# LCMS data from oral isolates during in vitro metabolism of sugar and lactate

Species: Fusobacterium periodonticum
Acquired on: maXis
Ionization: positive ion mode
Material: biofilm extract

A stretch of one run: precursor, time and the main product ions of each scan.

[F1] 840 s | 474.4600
474.4645	100
472.4164	35
471.2315	13
459.4171	14
435.3615	11
433.3317	12
404.9140	11
336.9255	11
290.2888	15
270.9787	35
226.9505	12
200.9510	29
136.9116	10
135.0026	31

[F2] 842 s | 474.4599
474.4629	100
472.5586	9
472.4875	11
472.4068	45
472.2472	12
434.3362	10
430.3635	9
425.3129	9
406.9669	8
338.0165	9
336.9338	15
270.9720	23
257.9196	9
135.0020	23

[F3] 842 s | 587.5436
587.5505	100
585.4720	37
584.5082	8
547.0073	9
519.2723	9
448.9462	17
325.2128	9
301.1442	10
284.9088	8
265.9688	9
262.9524	8
173.0795	12
150.1275	26
132.9836	10

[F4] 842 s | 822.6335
822.6394	100
819.5625	12
754.5759	12
515.3839	14
480.3520	14
430.9128	13
340.2963	14
275.8943	12
270.9940	12
226.9468	31
218.9197	13
217.1052	12
202.9968	13
109.0979	14

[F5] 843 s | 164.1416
164.1427	100
151.1277	3
149.1206	14
148.1127	8
147.0897	2
146.0936	3
136.1069	14
135.1035	63
134.0959	20
134.0759	2
122.0566	3
120.0814	3
117.0691	3
106.0613	2

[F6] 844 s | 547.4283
547.4315	100
545.4925	34
545.4066	41
545.3702	35
544.3568	27
509.5555	44
508.5370	40
391.9079	25
298.3569	49
297.8993	24
271.2395	27
243.9481	26
216.9293	24
191.0637	24

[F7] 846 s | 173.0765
173.0780	100
160.1054	7
158.0934	7
150.9733	6
145.0682	10
135.0987	8
134.0943	7

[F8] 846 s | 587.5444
587.5461	100
585.4668	6
566.2147	4
373.2166	5
315.2053	5
288.1627	5
270.9773	4
242.0060	4
235.1266	5
226.9471	4
200.9488	4
151.1375	4
141.9853	4
136.1161	5

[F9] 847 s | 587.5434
587.5472	100
585.4664	11
527.3843	3
511.3779	3
510.4293	3
454.9733	3
448.9188	3
410.1803	3
300.1911	3
287.0117	3
284.9183	3
267.2780	3
219.1331	3
135.0038	3

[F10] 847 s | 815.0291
815.0352	100
812.6208	17
811.3929	17
748.5439	23
665.8497	19
640.4600	22
447.8989	18
413.9091	17
270.9788	29
268.9595	20
250.1068	17
184.0728	62
151.1331	35
150.1270	99

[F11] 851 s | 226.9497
225.1394	34
211.1059	38
208.1294	61
199.1272	45
185.1051	98
184.2040	49
184.0938	46
170.1510	54
167.0654	44
158.9643	100
143.9554	45
111.1149	58

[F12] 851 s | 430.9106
430.9073	9
429.3334	7
429.2151	8
428.3497	8
369.3891	8
366.0040	10
365.1284	8
294.9416	7
227.9560	9
226.9511	100
224.9871	7
179.1347	8
158.9636	26
150.1284	7
